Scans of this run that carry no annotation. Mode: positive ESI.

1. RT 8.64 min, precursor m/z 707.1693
data:
- [707.1685, 100]
- [357.0675, 9]
- [355.0699, 7]
- [301.0590, 7]
- [299.0596, 5]
- [223.0634, 5]
- [287.0073, 5]
- [225.0620, 5]
- [361.0279, 4]
- [285.0108, 4]

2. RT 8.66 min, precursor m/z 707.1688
data:
- [707.1688, 100]
- [355.0663, 12]
- [361.0264, 10]
- [356.0737, 10]
- [299.0580, 8]
- [223.0580, 8]
- [357.0634, 8]
- [300.0619, 8]
- [225.0563, 7]
- [359.0358, 6]

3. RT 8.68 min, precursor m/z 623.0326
data:
- [540.0064, 100]
- [623.0317, 84]
- [477.9894, 45]
- [558.0177, 33]
- [393.9699, 26]
- [455.9863, 26]
- [475.9944, 24]
- [415.9702, 17]
- [413.9764, 17]
- [541.0064, 15]

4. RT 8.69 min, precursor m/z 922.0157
data:
- [922.0155, 100]
- [121.1024, 8]
- [202.0356, 7]
- [283.2552, 7]
- [315.9092, 7]
- [527.2954, 6]
- [148.0463, 6]
- [121.0640, 6]
- [199.1590, 6]
- [451.2118, 6]

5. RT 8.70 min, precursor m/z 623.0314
data:
- [540.0060, 100]
- [623.0332, 87]
- [477.9898, 41]
- [558.0159, 40]
- [393.9721, 24]
- [475.9944, 22]
- [455.9868, 21]
- [413.9784, 15]
- [541.0131, 15]
- [415.9718, 12]

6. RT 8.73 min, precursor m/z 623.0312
data:
- [540.0063, 100]
- [623.0314, 81]
- [477.9890, 42]
- [558.0175, 37]
- [475.9937, 26]
- [393.9698, 25]
- [455.9872, 22]
- [413.9760, 20]
- [415.9704, 15]
- [331.9550, 14]

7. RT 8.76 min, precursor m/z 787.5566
data:
- [787.5533, 100]
- [184.0755, 14]
- [284.8094, 13]
- [228.1984, 8]
- [129.0690, 5]
- [290.8218, 5]
- [178.0904, 5]
- [141.0982, 5]
- [308.2580, 5]
- [373.3607, 4]

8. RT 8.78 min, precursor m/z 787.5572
data:
- [787.5608, 100]
- [184.0744, 23]
- [785.1769, 9]
- [195.1347, 8]
- [284.8113, 8]
- [109.0989, 8]
- [191.9001, 8]
- [621.4047, 8]
- [268.1332, 7]
- [366.2940, 7]

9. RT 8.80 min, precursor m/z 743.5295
data:
- [743.5301, 100]
- [195.0088, 5]
- [351.1427, 5]
- [209.0809, 4]
- [190.9010, 4]
- [487.1876, 4]
- [575.3847, 4]
- [149.0497, 3]
- [167.0616, 3]
- [283.1953, 3]

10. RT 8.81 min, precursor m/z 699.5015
data:
- [699.4995, 100]
- [359.0261, 5]
- [184.8894, 4]
- [355.0727, 4]
- [164.0101, 4]
- [102.9501, 3]
- [113.0381, 3]
- [222.9318, 3]
- [284.8188, 3]
- [187.0356, 3]

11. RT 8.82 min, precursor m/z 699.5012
data:
- [699.5014, 100]
- [190.9013, 7]
- [223.0607, 5]
- [299.0583, 4]
- [355.0731, 4]
- [149.0386, 3]
- [267.0830, 3]
- [284.8138, 3]
- [285.0097, 3]
- [219.9283, 3]

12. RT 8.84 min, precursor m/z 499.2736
data:
- [499.2739, 100]
- [497.3881, 13]
- [104.9953, 8]
- [311.1184, 8]
- [163.1187, 8]
- [206.0542, 6]
- [294.1258, 6]
- [308.1142, 6]
- [236.0664, 6]
- [232.1212, 6]

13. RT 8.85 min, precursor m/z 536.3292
data:
- [309.1046, 100]
- [253.0424, 95]
- [365.1669, 86]
- [366.1707, 19]
- [310.1098, 17]
- [282.2775, 13]
- [147.1154, 10]
- [254.0465, 7]
- [271.0528, 7]
- [327.1135, 7]

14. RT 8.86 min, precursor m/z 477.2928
data:
- [253.0422, 100]
- [309.1031, 43]
- [254.0467, 14]
- [147.1175, 14]
- [365.1679, 14]
- [271.0531, 6]
- [310.1064, 4]
- [148.1221, 4]
- [327.1163, 3]
- [311.1109, 3]

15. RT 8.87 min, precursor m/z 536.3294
data:
- [309.1053, 100]
- [253.0406, 98]
- [365.1649, 74]
- [282.2764, 27]
- [310.1102, 17]
- [366.1788, 15]
- [147.1156, 12]
- [421.2230, 11]
- [271.0598, 9]
- [254.0399, 7]

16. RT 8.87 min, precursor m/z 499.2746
data:
- [497.3942, 100]
- [499.2731, 24]
- [153.0013, 8]
- [141.1273, 7]
- [497.3080, 6]
- [181.0811, 5]
- [494.3419, 4]
- [233.0406, 4]
- [367.1371, 4]
- [291.0344, 4]

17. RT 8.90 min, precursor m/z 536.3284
data:
- [309.1029, 100]
- [282.2786, 73]
- [253.0425, 70]
- [365.1697, 47]
- [310.1050, 21]
- [366.1663, 16]
- [283.2804, 14]
- [147.1205, 11]
- [281.2961, 11]
- [421.2343, 10]

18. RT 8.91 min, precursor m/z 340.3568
data:
- [340.3556, 100]
- [102.0944, 11]
- [149.1360, 4]
- [135.1155, 3]
- [195.1678, 3]
- [97.0664, 3]
- [109.1033, 3]
- [123.1103, 3]
- [163.1492, 3]
- [111.0830, 3]

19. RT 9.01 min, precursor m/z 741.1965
data:
- [299.0597, 100]
- [167.0556, 55]
- [359.0278, 50]
- [239.0956, 38]
- [225.0423, 29]
- [300.0634, 26]
- [415.0372, 22]
- [360.0262, 17]
- [355.0674, 17]
- [149.0468, 15]

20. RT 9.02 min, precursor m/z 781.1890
data:
- [781.1910, 100]
- [356.0692, 19]
- [355.0703, 15]
- [357.0668, 12]
- [223.0626, 12]
- [299.0597, 12]
- [300.0644, 11]
- [359.0277, 10]
- [301.0590, 10]
- [361.0240, 8]

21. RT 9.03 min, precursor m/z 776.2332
data:
- [355.0694, 100]
- [299.0601, 48]
- [359.0282, 37]
- [356.0702, 35]
- [285.0087, 24]
- [223.0632, 23]
- [225.0375, 22]
- [360.0253, 19]
- [371.0999, 18]
- [429.0888, 14]

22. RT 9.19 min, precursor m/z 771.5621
data:
- [771.5649, 100]
- [711.4770, 10]
- [165.0505, 8]
- [122.0349, 7]
- [299.0674, 7]
- [191.0626, 6]
- [438.2000, 6]
- [311.1485, 5]
- [211.1001, 5]
- [247.0825, 5]

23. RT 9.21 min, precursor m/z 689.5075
data:
- [689.5074, 100]
- [602.4794, 19]
- [435.2870, 18]
- [190.9036, 12]
- [417.2721, 10]
- [671.4886, 8]
- [687.4797, 6]
- [128.0371, 6]
- [330.2331, 5]
- [603.4902, 5]

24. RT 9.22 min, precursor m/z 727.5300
data:
- [727.5331, 100]
- [439.1846, 7]
- [111.1163, 6]
- [284.8130, 6]
- [266.1146, 5]
- [179.0648, 5]
- [455.1933, 5]
- [623.3785, 5]
- [313.2377, 5]
- [453.0803, 5]

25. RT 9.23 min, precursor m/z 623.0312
data:
- [540.0067, 100]
- [623.0318, 85]
- [477.9895, 43]
- [558.0162, 34]
- [475.9921, 28]
- [393.9703, 24]
- [455.9879, 19]
- [413.9764, 18]
- [415.9708, 16]
- [331.9549, 14]

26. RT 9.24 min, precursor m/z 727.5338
data:
- [727.5383, 100]
- [549.3200, 9]
- [282.8354, 7]
- [352.2458, 7]
- [190.9009, 7]
- [170.0295, 7]
- [489.3898, 6]
- [661.4481, 6]
- [107.0864, 6]
- [150.1400, 6]

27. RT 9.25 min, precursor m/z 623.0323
data:
- [540.0066, 100]
- [623.0327, 82]
- [477.9886, 42]
- [558.0168, 30]
- [475.9941, 24]
- [393.9697, 22]
- [455.9846, 21]
- [415.9695, 16]
- [413.9758, 16]
- [331.9551, 15]

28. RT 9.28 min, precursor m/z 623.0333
data:
- [540.0050, 100]
- [623.0326, 83]
- [477.9903, 44]
- [558.0170, 41]
- [393.9693, 21]
- [455.9857, 21]
- [475.9932, 20]
- [413.9741, 16]
- [415.9722, 13]
- [541.0090, 13]

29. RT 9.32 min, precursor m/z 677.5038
data:
- [677.5074, 100]
- [435.2795, 30]
- [590.4752, 26]
- [417.2720, 14]
- [119.0787, 12]
- [128.0329, 11]
- [175.9519, 10]
- [436.2801, 9]
- [675.4899, 9]
- [572.4496, 9]

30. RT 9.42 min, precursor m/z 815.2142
data:
- [355.0683, 100]
- [239.0936, 87]
- [299.0618, 78]
- [167.0563, 52]
- [359.0313, 41]
- [225.0435, 40]
- [356.0701, 32]
- [415.0374, 30]
- [285.0049, 29]
- [357.0712, 28]

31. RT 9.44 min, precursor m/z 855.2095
data:
- [855.2042, 100]
- [355.0657, 38]
- [373.0940, 21]
- [357.0719, 20]
- [356.0677, 17]
- [359.0276, 17]
- [300.0643, 16]
- [361.0297, 16]
- [167.0574, 12]
- [190.9016, 12]

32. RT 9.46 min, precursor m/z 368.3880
data:
- [368.3906, 100]
- [102.0925, 15]
- [158.1534, 11]
- [214.2132, 7]
- [308.1223, 6]
- [188.1130, 5]
- [299.0813, 5]
- [114.0919, 5]
- [140.0716, 5]
- [221.0830, 5]

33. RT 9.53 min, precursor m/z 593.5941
data:
- [310.3087, 100]
- [327.3352, 19]
- [311.3100, 13]
- [309.3235, 12]
- [328.3369, 6]
- [339.3463, 5]
- [338.3455, 4]
- [282.2800, 4]
- [225.0529, 4]
- [108.9406, 3]

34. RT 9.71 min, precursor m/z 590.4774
data:
- [310.3117, 100]
- [590.4759, 88]
- [309.3311, 17]
- [587.5533, 14]
- [348.2497, 13]
- [588.5414, 9]
- [311.3159, 9]
- [327.3419, 9]
- [334.2284, 7]
- [531.4851, 7]

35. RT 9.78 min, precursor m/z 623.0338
data:
- [623.0327, 100]
- [540.0039, 94]
- [477.9891, 53]
- [558.0187, 44]
- [475.9944, 35]
- [393.9723, 28]
- [455.9901, 26]
- [291.9383, 13]
- [351.9612, 13]
- [413.9730, 12]

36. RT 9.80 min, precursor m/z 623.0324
data:
- [540.0054, 100]
- [623.0308, 72]
- [477.9866, 36]
- [558.0151, 33]
- [393.9685, 27]
- [475.9941, 23]
- [455.9824, 21]
- [415.9689, 15]
- [331.9560, 14]
- [541.0033, 12]

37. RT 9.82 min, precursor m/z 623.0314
data:
- [540.0055, 100]
- [623.0306, 71]
- [477.9889, 46]
- [558.0195, 26]
- [475.9956, 23]
- [393.9660, 21]
- [331.9515, 21]
- [455.9863, 20]
- [413.9754, 16]
- [541.0059, 13]

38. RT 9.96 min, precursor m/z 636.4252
data:
- [636.4235, 100]
- [438.2223, 11]
- [396.2122, 10]
- [320.2171, 5]
- [382.1996, 5]
- [310.3104, 4]
- [421.2431, 4]
- [633.1710, 4]
- [357.1613, 4]
- [557.4114, 4]

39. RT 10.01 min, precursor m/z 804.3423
data:
- [636.4229, 100]
- [637.4277, 50]
- [638.4288, 10]
- [356.3881, 9]
- [408.9779, 9]
- [132.9865, 7]
- [294.9449, 6]
- [347.0231, 6]
- [801.5995, 6]
- [294.1302, 6]

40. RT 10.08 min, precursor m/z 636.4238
data:
- [636.4230, 100]
- [438.2196, 8]
- [420.2067, 7]
- [424.2080, 5]
- [406.1919, 4]
- [124.0083, 3]
- [396.2085, 3]
- [334.2374, 3]
- [397.2168, 3]
- [104.0110, 3]

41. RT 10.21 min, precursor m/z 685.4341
data:
- [685.4349, 100]
- [553.3393, 1]
- [216.9208, 1]
- [683.5130, 1]
- [569.7253, 1]
- [547.4514, 1]
- [343.2186, 1]
- [496.2751, 1]
- [217.1037, 1]
- [195.0647, 1]

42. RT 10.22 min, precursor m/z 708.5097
data:
- [551.3270, 100]
- [495.2637, 97]
- [607.3925, 80]
- [663.4514, 41]
- [552.3295, 38]
- [608.3923, 33]
- [496.2703, 33]
- [439.2009, 28]
- [664.4605, 20]
- [553.3257, 9]

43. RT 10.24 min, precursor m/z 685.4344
data:
- [685.4344, 100]

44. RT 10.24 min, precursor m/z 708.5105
data:
- [495.2639, 100]
- [551.3259, 93]
- [607.3904, 72]
- [663.4521, 36]
- [552.3315, 34]
- [496.2674, 31]
- [608.3935, 28]
- [439.2015, 21]
- [664.4575, 15]
- [609.3972, 6]

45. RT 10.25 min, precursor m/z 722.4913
data:
- [685.4370, 100]
- [495.2648, 25]
- [551.3248, 21]
- [607.3896, 16]
- [552.3347, 10]
- [496.2661, 8]
- [686.4411, 7]
- [608.3920, 7]
- [663.4553, 5]
- [439.2013, 5]

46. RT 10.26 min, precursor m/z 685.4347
data:
- [685.4349, 100]
- [685.2959, 2]
- [685.2374, 1]

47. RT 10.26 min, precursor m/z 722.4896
data:
- [685.4366, 100]
- [495.2662, 34]
- [551.3317, 23]
- [607.3953, 10]
- [663.4589, 9]
- [686.4460, 6]
- [552.3287, 6]
- [608.3898, 5]
- [439.1994, 3]
- [496.2773, 3]

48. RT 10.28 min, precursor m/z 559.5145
data:
- [559.5170, 100]
- [191.0309, 11]
- [307.0746, 8]
- [176.0764, 6]
- [327.1381, 6]
- [393.1196, 6]
- [262.1952, 6]
- [491.4219, 6]
- [201.1022, 6]
- [315.1405, 5]

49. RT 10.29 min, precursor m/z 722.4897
data:
- [685.4356, 100]
- [551.3229, 18]
- [495.2728, 17]
- [607.3893, 14]
- [552.3270, 11]
- [608.4078, 8]
- [496.2717, 7]
- [663.4482, 7]
- [207.1028, 6]
- [439.2134, 6]

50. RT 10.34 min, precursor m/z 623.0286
data:
- [623.0314, 100]
- [540.0104, 85]
- [477.9898, 34]
- [455.9948, 26]
- [393.9650, 20]
- [558.0125, 15]
- [413.9812, 13]
- [351.9591, 12]
- [206.9684, 11]
- [329.9571, 11]

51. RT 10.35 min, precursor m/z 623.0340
data:
- [540.0030, 100]
- [623.0263, 78]
- [393.9735, 54]
- [558.0063, 45]
- [351.9610, 38]
- [477.9881, 31]
- [413.9722, 28]
- [415.9646, 20]
- [475.9936, 20]
- [289.9442, 18]

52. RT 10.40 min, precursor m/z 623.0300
data:
- [540.0059, 100]
- [477.9878, 57]
- [623.0385, 54]
- [475.9982, 43]
- [558.0165, 36]
- [393.9725, 23]
- [559.5198, 18]
- [560.5204, 18]
- [478.9789, 16]
- [413.9724, 13]

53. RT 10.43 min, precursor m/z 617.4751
data:
- [559.5158, 100]
- [560.5187, 40]
- [615.5877, 10]
- [559.4366, 7]
- [561.5190, 5]
- [597.4435, 3]
- [335.1668, 3]
- [431.3989, 3]
- [559.1288, 3]
- [175.0296, 3]

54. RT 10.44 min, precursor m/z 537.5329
data:
- [282.2773, 100]
- [283.2804, 20]
- [299.3029, 12]
- [281.2943, 11]
- [300.3095, 2]

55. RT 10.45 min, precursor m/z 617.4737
data:
- [559.5158, 100]
- [560.5201, 38]
- [615.5782, 13]
- [540.0052, 9]
- [158.9619, 8]
- [168.9746, 7]
- [557.3195, 7]
- [561.5247, 7]
- [393.9718, 7]
- [170.9625, 6]

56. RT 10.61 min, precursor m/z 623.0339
data:
- [540.0089, 100]
- [558.0207, 50]
- [455.9947, 43]
- [475.9951, 40]
- [477.9852, 35]
- [413.9772, 30]
- [393.9698, 20]
- [349.9565, 19]
- [175.0351, 16]
- [353.9513, 16]

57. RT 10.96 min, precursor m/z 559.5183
data:
- [559.5178, 100]
- [184.8892, 7]
- [135.0128, 7]
- [132.9899, 7]
- [184.9747, 7]
- [337.2052, 7]
- [471.2817, 7]
- [216.9207, 6]
- [235.1307, 6]
- [176.0697, 6]

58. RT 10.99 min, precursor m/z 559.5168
data:
- [559.5198, 100]
- [216.9205, 14]
- [226.9484, 9]
- [181.0457, 7]
- [247.1163, 6]
- [245.0544, 6]
- [357.0991, 6]
- [218.0735, 6]
- [148.9352, 6]
- [185.8871, 6]

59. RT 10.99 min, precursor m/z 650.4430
data:
- [650.4369, 100]
- [216.9215, 14]
- [226.9512, 11]
- [396.2246, 11]
- [648.4156, 10]
- [170.9801, 7]
- [438.2145, 7]
- [147.0041, 7]
- [163.0050, 7]
- [303.2009, 7]

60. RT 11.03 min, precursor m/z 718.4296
data:
- [650.4407, 100]
- [651.4418, 32]
- [438.2208, 19]
- [650.3646, 10]
- [420.2132, 8]
- [312.0367, 8]
- [207.0201, 7]
- [649.4186, 7]
- [205.0467, 7]
- [321.1304, 7]

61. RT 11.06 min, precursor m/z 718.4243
data:
- [650.4370, 100]
- [651.4323, 36]
- [649.3925, 13]
- [652.4332, 12]
- [203.0281, 8]
- [226.9426, 8]
- [396.2082, 8]
- [381.2990, 7]
- [651.3717, 7]
- [591.4952, 7]

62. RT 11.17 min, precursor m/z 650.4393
data:
- [650.4426, 100]
- [396.2161, 10]
- [226.9530, 9]
- [648.4161, 9]
- [438.2290, 7]
- [420.2250, 4]
- [176.0641, 4]
- [107.9686, 4]
- [231.0632, 4]
- [438.1468, 3]

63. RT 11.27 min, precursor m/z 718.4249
data:
- [650.4318, 100]
- [651.4449, 35]
- [226.9507, 21]
- [649.4117, 19]
- [652.4336, 16]
- [648.4277, 14]
- [323.0355, 8]
- [651.1444, 8]
- [154.9850, 7]
- [107.9665, 6]

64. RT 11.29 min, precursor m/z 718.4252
data:
- [650.4359, 100]
- [651.4367, 43]
- [648.4193, 29]
- [649.4319, 23]
- [223.0950, 9]
- [312.0403, 6]
- [362.9273, 6]
- [95.0832, 6]
- [271.1405, 6]
- [242.0015, 5]

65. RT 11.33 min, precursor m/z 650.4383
data:
- [650.4430, 100]
- [648.4301, 56]
- [396.2089, 9]
- [438.2199, 9]
- [175.0328, 6]
- [269.1072, 6]
- [323.1434, 6]
- [346.9453, 6]
- [311.2985, 6]
- [513.0562, 6]

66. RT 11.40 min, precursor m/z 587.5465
data:
- [587.5549, 100]
- [162.0509, 7]
- [318.9879, 5]
- [184.8866, 5]
- [153.1015, 4]
- [354.1645, 4]
- [343.1854, 4]
- [137.1295, 4]
- [332.1155, 4]
- [181.0666, 4]

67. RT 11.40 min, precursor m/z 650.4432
data:
- [650.4450, 100]
- [648.4288, 35]
- [438.2075, 11]
- [226.9530, 9]
- [517.7382, 6]
- [421.2231, 5]
- [197.0822, 5]
- [515.9380, 5]
- [420.2129, 5]
- [593.1917, 5]

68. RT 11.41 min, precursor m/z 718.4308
data:
- [650.4386, 100]
- [651.4395, 33]
- [648.4271, 22]
- [226.9514, 9]
- [649.4345, 9]
- [652.4323, 9]
- [211.9623, 7]
- [325.1284, 6]
- [155.9481, 5]
- [148.9649, 5]

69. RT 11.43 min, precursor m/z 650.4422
data:
- [650.4371, 100]
- [648.4213, 48]
- [396.2028, 8]
- [135.9726, 7]
- [393.1944, 6]
- [179.0667, 6]
- [158.9650, 5]
- [204.0635, 5]
- [178.0286, 5]
- [176.0459, 5]

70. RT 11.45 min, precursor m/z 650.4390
data:
- [650.4429, 100]
- [648.4286, 60]
- [187.0326, 10]
- [648.3524, 9]
- [176.0692, 7]
- [184.8904, 6]
- [399.1749, 6]
- [274.0720, 6]
- [313.0148, 6]
- [396.2048, 6]

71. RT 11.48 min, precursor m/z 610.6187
data:
- [310.3096, 100]
- [282.2774, 86]
- [299.3040, 31]
- [281.2916, 28]
- [309.3226, 28]
- [311.3142, 24]
- [327.3411, 19]
- [283.2863, 18]
- [300.3082, 8]
- [565.5599, 8]

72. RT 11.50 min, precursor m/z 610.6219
data:
- [282.2797, 100]
- [310.3079, 94]
- [299.3054, 42]
- [283.2822, 30]
- [281.2900, 25]
- [327.3357, 25]
- [309.3231, 22]
- [311.3084, 16]
- [328.3374, 12]
- [566.5880, 7]

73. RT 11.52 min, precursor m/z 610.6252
data:
- [282.2785, 100]
- [310.3072, 58]
- [327.3357, 31]
- [299.3045, 29]
- [309.3269, 25]
- [565.5729, 22]
- [283.2812, 19]
- [281.2927, 17]
- [311.3232, 17]
- [300.3055, 6]

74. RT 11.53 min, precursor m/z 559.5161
data:
- [559.5165, 100]
- [175.0336, 11]
- [389.1450, 7]
- [332.2424, 7]
- [151.9155, 6]
- [158.9571, 6]
- [177.0127, 6]
- [258.1051, 6]
- [209.1089, 6]
- [134.0324, 6]

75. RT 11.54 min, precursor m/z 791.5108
data:
- [587.5489, 100]
- [588.5554, 30]
- [226.9467, 29]
- [589.5597, 14]
- [158.9640, 11]
- [158.9389, 7]
- [195.0095, 7]
- [222.9606, 7]
- [137.0076, 6]
- [275.1216, 6]

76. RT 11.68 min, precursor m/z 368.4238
data:
- [368.4218, 100]
- [189.0529, 13]
- [123.0794, 11]
- [214.9672, 7]
- [231.0981, 7]
- [253.0364, 6]
- [163.0020, 6]
- [225.9970, 5]

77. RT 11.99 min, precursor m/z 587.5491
data:
- [587.5477, 100]
- [215.0648, 9]
- [259.1251, 9]
- [175.0392, 7]
- [158.9602, 6]
- [223.0943, 6]
- [215.9714, 6]
- [273.9338, 6]
- [519.0018, 6]
- [210.1022, 6]

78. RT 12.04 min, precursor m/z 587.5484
data:
- [587.5485, 100]
- [184.9806, 11]
- [269.9956, 6]
- [198.9979, 5]
- [162.0464, 5]
- [316.1528, 5]
- [180.0679, 5]
- [159.0362, 5]
- [299.1215, 4]
- [190.0533, 4]

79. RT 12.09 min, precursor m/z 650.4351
data:
- [650.4428, 100]
- [648.4293, 37]
- [439.2296, 9]
- [216.9201, 9]
- [363.1386, 8]
- [218.0781, 7]
- [395.1073, 7]
- [191.0315, 7]
- [165.1706, 7]
- [241.0489, 7]

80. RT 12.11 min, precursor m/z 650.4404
data:
- [650.4379, 100]
- [648.4286, 54]
- [438.2263, 11]
- [217.1026, 10]
- [132.9902, 9]
- [396.2144, 8]
- [184.8904, 7]
- [321.8598, 7]
- [485.0564, 6]
- [148.0543, 6]

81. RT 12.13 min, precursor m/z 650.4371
data:
- [650.4404, 100]
- [648.4175, 30]
- [396.2167, 9]
- [408.2133, 6]
- [334.2471, 4]
- [438.2312, 3]
- [420.2169, 3]
- [121.1000, 3]
- [132.9580, 3]
- [218.9147, 3]

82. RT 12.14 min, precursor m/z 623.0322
data:
- [540.0032, 100]
- [623.0305, 93]
- [477.9885, 62]
- [393.9672, 35]
- [475.9965, 33]
- [558.0157, 30]
- [455.9881, 28]
- [351.9580, 17]
- [541.0104, 16]
- [125.9918, 16]

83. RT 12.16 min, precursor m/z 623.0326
data:
- [623.0247, 100]
- [540.0021, 92]
- [477.9825, 50]
- [475.9888, 26]
- [558.0170, 26]
- [415.9665, 25]
- [393.9683, 21]
- [331.9503, 17]
- [455.9776, 16]
- [457.9824, 16]

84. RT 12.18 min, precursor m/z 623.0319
data:
- [540.0076, 100]
- [623.0372, 70]
- [477.9902, 43]
- [558.0136, 31]
- [393.9707, 26]
- [455.9909, 26]
- [415.9796, 19]
- [541.0114, 18]
- [475.9987, 18]
- [226.9511, 17]

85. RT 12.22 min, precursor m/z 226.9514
data:
- [184.2065, 100]
- [189.1070, 11]
- [131.0592, 10]
- [185.2030, 10]
- [186.1075, 8]
- [148.0835, 6]
- [179.9913, 6]
- [109.0722, 6]
- [113.0488, 6]
- [97.1035, 5]

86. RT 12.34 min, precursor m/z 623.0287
data:
- [540.0073, 100]
- [623.0333, 82]
- [558.0143, 37]
- [477.9883, 34]
- [475.9923, 24]
- [455.9864, 23]
- [393.9686, 18]
- [331.9532, 16]
- [413.9767, 15]
- [415.9731, 14]

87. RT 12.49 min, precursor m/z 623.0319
data:
- [540.0056, 100]
- [623.0326, 93]
- [477.9897, 44]
- [558.0154, 32]
- [393.9700, 24]
- [475.9934, 22]
- [455.9868, 19]
- [413.9764, 16]
- [415.9714, 15]
- [331.9540, 13]

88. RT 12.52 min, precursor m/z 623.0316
data:
- [540.0059, 100]
- [623.0327, 89]
- [558.0175, 38]
- [477.9893, 37]
- [475.9943, 24]
- [455.9856, 24]
- [393.9688, 22]
- [413.9774, 14]
- [415.9734, 13]
- [331.9525, 13]

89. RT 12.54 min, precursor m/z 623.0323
data:
- [540.0069, 100]
- [623.0332, 81]
- [477.9887, 39]
- [558.0156, 31]
- [475.9942, 24]
- [393.9701, 23]
- [455.9867, 21]
- [415.9723, 13]
- [331.9547, 12]
- [541.0074, 12]

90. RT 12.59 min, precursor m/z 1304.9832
data:
- [701.9638, 100]
- [703.9615, 49]
- [1304.9895, 15]
- [702.9725, 14]
- [683.9484, 13]
- [711.9614, 6]
- [701.8889, 5]
- [685.9542, 4]
- [704.9625, 4]
- [724.9785, 4]

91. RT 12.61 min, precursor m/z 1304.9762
data:
- [701.9603, 100]
- [703.9613, 46]
- [1304.9747, 18]
- [702.9724, 16]
- [683.9542, 11]
- [711.9572, 9]
- [704.9604, 8]
- [685.9503, 6]
- [713.9521, 4]
- [724.9852, 4]

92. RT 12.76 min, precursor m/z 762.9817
data:
- [677.9625, 100]
- [721.9540, 92]
- [602.0245, 60]
- [695.9718, 56]
- [739.9693, 52]
- [540.0021, 30]
- [477.9935, 27]
- [722.9639, 22]
- [696.9677, 22]
- [622.0341, 20]

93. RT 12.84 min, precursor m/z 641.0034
data:
- [602.0190, 100]
- [246.8691, 12]
- [278.9129, 12]
- [603.0576, 11]
- [471.2244, 11]
- [443.9138, 9]
- [518.0198, 9]
- [622.0011, 8]
- [177.9827, 8]
- [458.7932, 8]

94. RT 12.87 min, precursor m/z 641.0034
data:
- [602.0226, 100]
- [554.2462, 17]
- [492.2233, 16]
- [622.0294, 16]
- [274.8594, 13]
- [328.8122, 13]
- [250.9332, 12]
- [534.6458, 12]
- [603.0241, 11]
- [390.8459, 11]

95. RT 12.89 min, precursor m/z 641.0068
data:
- [602.0234, 100]
- [601.9567, 22]
- [517.9985, 16]
- [603.0215, 16]
- [622.0217, 13]
- [517.9124, 13]
- [394.7630, 12]
- [538.0086, 12]
- [290.8490, 11]
- [582.0212, 11]

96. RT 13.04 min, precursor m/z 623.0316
data:
- [540.0055, 100]
- [623.0316, 90]
- [477.9882, 39]
- [558.0162, 32]
- [475.9926, 23]
- [393.9691, 21]
- [455.9856, 20]
- [413.9760, 15]
- [541.0075, 13]
- [331.9539, 12]

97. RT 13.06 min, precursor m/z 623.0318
data:
- [540.0062, 100]
- [623.0309, 90]
- [477.9884, 41]
- [558.0164, 34]
- [393.9700, 23]
- [475.9927, 23]
- [455.9859, 22]
- [415.9722, 14]
- [331.9530, 14]
- [413.9763, 13]

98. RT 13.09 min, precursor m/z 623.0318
data:
- [540.0056, 100]
- [623.0318, 84]
- [477.9883, 37]
- [558.0155, 34]
- [475.9932, 24]
- [393.9694, 23]
- [455.9864, 21]
- [413.9764, 15]
- [415.9714, 14]
- [541.0080, 13]

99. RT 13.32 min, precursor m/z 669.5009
data:
- [622.0266, 100]
- [623.0397, 19]
- [602.0244, 14]
- [624.0370, 10]
- [622.9117, 6]
- [603.0386, 4]
- [274.9239, 4]
- [622.9453, 4]
- [502.9293, 3]
- [621.9487, 3]

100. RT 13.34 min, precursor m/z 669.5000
data:
- [622.0330, 100]
- [623.0252, 22]
- [602.0203, 13]
- [540.0016, 10]
- [621.9623, 5]
- [621.8875, 4]
- [621.7980, 3]
- [541.0081, 3]
- [478.0010, 3]
- [535.8723, 3]

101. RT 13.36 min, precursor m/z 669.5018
data:
- [622.0294, 100]
- [623.0250, 18]
- [602.0267, 12]
- [624.0415, 6]
- [582.0110, 5]
- [638.9862, 4]
- [468.8632, 4]
- [622.9538, 4]
- [385.0065, 3]
- [293.0999, 3]

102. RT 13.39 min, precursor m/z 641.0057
data:
- [602.0083, 100]
- [603.0159, 18]
- [582.0204, 12]
- [601.9131, 9]
- [517.9925, 9]
- [641.0010, 8]
- [540.0031, 8]
- [622.0249, 7]
- [463.8804, 6]
- [543.7408, 6]

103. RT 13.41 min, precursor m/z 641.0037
data:
- [602.0219, 100]
- [640.9954, 18]
- [603.0237, 11]
- [540.0091, 10]
- [601.9279, 10]
- [602.9623, 10]
- [309.9106, 8]
- [582.0223, 8]
- [622.0392, 8]
- [279.1316, 8]

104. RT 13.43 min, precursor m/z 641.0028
data:
- [602.0198, 100]
- [640.9940, 18]
- [603.0082, 8]
- [601.9079, 8]
- [508.7030, 7]
- [518.0266, 6]
- [519.9978, 5]
- [628.3983, 5]
- [540.0076, 5]
- [622.0247, 5]

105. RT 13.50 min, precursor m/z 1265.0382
data:
- [644.0105, 100]
- [645.0068, 15]
- [622.0162, 14]
- [643.9268, 9]
- [645.9551, 8]
- [756.0366, 7]
- [849.3908, 7]
- [1043.4348, 7]
- [644.9254, 6]
- [649.0254, 5]

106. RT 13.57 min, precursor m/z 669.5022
data:
- [622.0296, 100]
- [602.0187, 24]
- [623.0416, 11]
- [539.9988, 10]
- [477.9955, 7]
- [456.0012, 5]
- [624.0247, 5]
- [457.9882, 4]
- [640.9991, 4]
- [621.9272, 4]

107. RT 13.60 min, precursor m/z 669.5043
data:
- [622.0313, 100]
- [602.0273, 19]
- [540.0126, 16]
- [623.0372, 15]
- [520.0045, 7]
- [455.9945, 7]
- [477.9686, 5]
- [641.4900, 5]
- [354.9277, 5]
- [603.0364, 4]

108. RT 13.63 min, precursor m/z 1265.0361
data:
- [644.0021, 100]
- [645.0156, 30]
- [622.0161, 14]
- [643.9122, 7]
- [646.9614, 6]
- [429.0385, 6]
- [1006.5300, 6]
- [646.0127, 5]
- [204.9775, 5]

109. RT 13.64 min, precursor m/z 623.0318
data:
- [540.0043, 100]
- [623.0307, 85]
- [477.9879, 40]
- [558.0160, 35]
- [475.9926, 23]
- [393.9689, 22]
- [455.9861, 19]
- [413.9754, 16]
- [415.9718, 15]
- [541.0072, 14]

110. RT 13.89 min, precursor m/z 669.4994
data:
- [622.0299, 100]
- [602.0248, 34]
- [540.0043, 27]
- [623.0245, 15]
- [455.9758, 9]
- [648.9982, 8]
- [641.0114, 7]
- [649.4848, 7]
- [558.0386, 6]
- [201.2406, 6]

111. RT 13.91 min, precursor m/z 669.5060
data:
- [622.0269, 100]
- [602.0206, 29]
- [540.0112, 15]
- [624.0247, 12]
- [477.9774, 9]
- [455.9725, 8]
- [308.9289, 7]
- [623.0090, 6]
- [280.9400, 6]
- [638.9888, 6]

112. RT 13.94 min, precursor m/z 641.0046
data:
- [602.0210, 100]
- [582.0164, 13]
- [640.9966, 11]
- [603.0300, 9]
- [518.0070, 8]
- [311.9490, 7]
- [497.8932, 6]
- [351.9647, 5]
- [393.9622, 5]
- [519.9801, 5]

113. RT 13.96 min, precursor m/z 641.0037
data:
- [602.0222, 100]
- [603.0226, 11]
- [540.0098, 11]
- [582.0123, 9]
- [538.0062, 8]
- [519.9861, 5]
- [601.9171, 5]
- [399.0791, 4]
- [311.9383, 4]
- [583.0203, 4]

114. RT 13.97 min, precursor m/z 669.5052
data:
- [622.0266, 100]
- [540.0189, 20]
- [602.0464, 18]
- [623.0499, 17]
- [518.0126, 12]
- [582.0308, 9]
- [288.9473, 6]
- [603.0569, 6]
- [375.9904, 6]
- [353.9956, 6]

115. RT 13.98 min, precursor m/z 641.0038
data:
- [602.0198, 100]
- [603.0305, 12]
- [540.0054, 11]
- [582.0187, 9]
- [601.9543, 7]
- [641.0099, 6]
- [637.9552, 6]
- [497.0716, 4]
- [424.4026, 4]
- [623.9642, 4]

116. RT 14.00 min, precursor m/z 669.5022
data:
- [622.0336, 100]
- [602.0323, 17]
- [623.0418, 17]
- [540.0049, 13]
- [624.0352, 8]
- [621.9564, 8]
- [539.9290, 5]
- [413.9854, 5]
- [621.0993, 5]
- [537.9990, 5]

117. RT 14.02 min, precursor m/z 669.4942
data:
- [622.0186, 100]
- [623.0333, 27]
- [602.0151, 21]
- [540.0010, 16]
- [378.3952, 9]
- [582.0128, 7]
- [633.9349, 7]
- [541.0025, 7]
- [466.6807, 7]
- [265.9554, 7]

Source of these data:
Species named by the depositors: Coral
Instrument: Q Exactive
Title: Coral Organelles
